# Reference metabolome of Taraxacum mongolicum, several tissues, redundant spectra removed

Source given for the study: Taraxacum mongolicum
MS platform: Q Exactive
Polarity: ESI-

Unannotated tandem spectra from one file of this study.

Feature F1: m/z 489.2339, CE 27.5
1) mz = 59.0125 | intensity = 100
2) mz = 71.0125 | intensity = 4
3) mz = 387.2023 | intensity = 8

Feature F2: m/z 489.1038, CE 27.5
1) mz = 59.0125 | intensity = 4
2) mz = 61.9870 | intensity = 3
3) mz = 133.0284 | intensity = 9
4) mz = 151.0027 | intensity = 5
5) mz = 175.0393 | intensity = 4
6) mz = 285.0403 | intensity = 100
7) mz = 286.0438 | intensity = 8

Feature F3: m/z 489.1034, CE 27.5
1) mz = 59.0125 | intensity = 6
2) mz = 133.0284 | intensity = 6
3) mz = 151.0027 | intensity = 6
4) mz = 256.0373 | intensity = 6
5) mz = 284.0325 | intensity = 82
6) mz = 285.0399 | intensity = 100
7) mz = 286.0438 | intensity = 7
8) mz = 489.1034 | intensity = 79

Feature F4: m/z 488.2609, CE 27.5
1) mz = 59.0126 | intensity = 5
2) mz = 61.9870 | intensity = 100
3) mz = 253.2169 | intensity = 18

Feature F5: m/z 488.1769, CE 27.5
1) mz = 59.0125 | intensity = 13
2) mz = 61.9870 | intensity = 100
3) mz = 73.0281 | intensity = 3

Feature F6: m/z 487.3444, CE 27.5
1) mz = 59.0125 | intensity = 7
2) mz = 60.0158 | intensity = 1
3) mz = 96.9589 | intensity = 1
4) mz = 135.0439 | intensity = 1
5) mz = 237.9109 | intensity = 1
6) mz = 441.3381 | intensity = 1
7) mz = 469.3331 | intensity = 3
8) mz = 487.3430 | intensity = 100

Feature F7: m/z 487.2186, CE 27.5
1) mz = 59.0125 | intensity = 100
2) mz = 71.0126 | intensity = 8
3) mz = 73.0282 | intensity = 10
4) mz = 83.0125 | intensity = 4
5) mz = 89.0231 | intensity = 3
6) mz = 101.0232 | intensity = 12
7) mz = 113.0233 | intensity = 3
8) mz = 165.0910 | intensity = 4
9) mz = 427.1962 | intensity = 3

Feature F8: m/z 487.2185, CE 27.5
1) mz = 59.0125 | intensity = 100
2) mz = 71.0125 | intensity = 7
3) mz = 96.9589 | intensity = 5
4) mz = 101.0231 | intensity = 3
5) mz = 113.0233 | intensity = 5
6) mz = 152.0834 | intensity = 6
7) mz = 153.0912 | intensity = 10
8) mz = 205.1228 | intensity = 9
9) mz = 223.1336 | intensity = 3
10) mz = 367.1756 | intensity = 16
11) mz = 385.1875 | intensity = 4
12) mz = 427.1971 | intensity = 6

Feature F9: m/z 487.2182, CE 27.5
1) mz = 59.0125 | intensity = 100
2) mz = 71.0124 | intensity = 4
3) mz = 96.9589 | intensity = 5
4) mz = 112.9872 | intensity = 3

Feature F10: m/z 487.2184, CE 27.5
1) mz = 59.0125 | intensity = 100
2) mz = 73.0282 | intensity = 3

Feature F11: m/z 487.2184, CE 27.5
1) mz = 59.0125 | intensity = 100
2) mz = 71.0125 | intensity = 17
3) mz = 73.0281 | intensity = 22
4) mz = 79.9560 | intensity = 8
5) mz = 83.0126 | intensity = 7
6) mz = 85.0281 | intensity = 4
7) mz = 89.0231 | intensity = 6
8) mz = 96.9588 | intensity = 27
9) mz = 101.0232 | intensity = 24
10) mz = 109.0283 | intensity = 4
11) mz = 113.0233 | intensity = 6
12) mz = 119.0340 | intensity = 3
13) mz = 161.0447 | intensity = 7
14) mz = 165.0912 | intensity = 10
15) mz = 182.0210 | intensity = 7
16) mz = 191.0553 | intensity = 5
17) mz = 197.0450 | intensity = 10
18) mz = 427.1949 | intensity = 5

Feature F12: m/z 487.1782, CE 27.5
1) mz = 84.0443 | intensity = 3
2) mz = 109.0397 | intensity = 4
3) mz = 127.0503 | intensity = 15
4) mz = 128.0343 | intensity = 7
5) mz = 145.0609 | intensity = 100
6) mz = 146.0452 | intensity = 7
7) mz = 341.1108 | intensity = 5
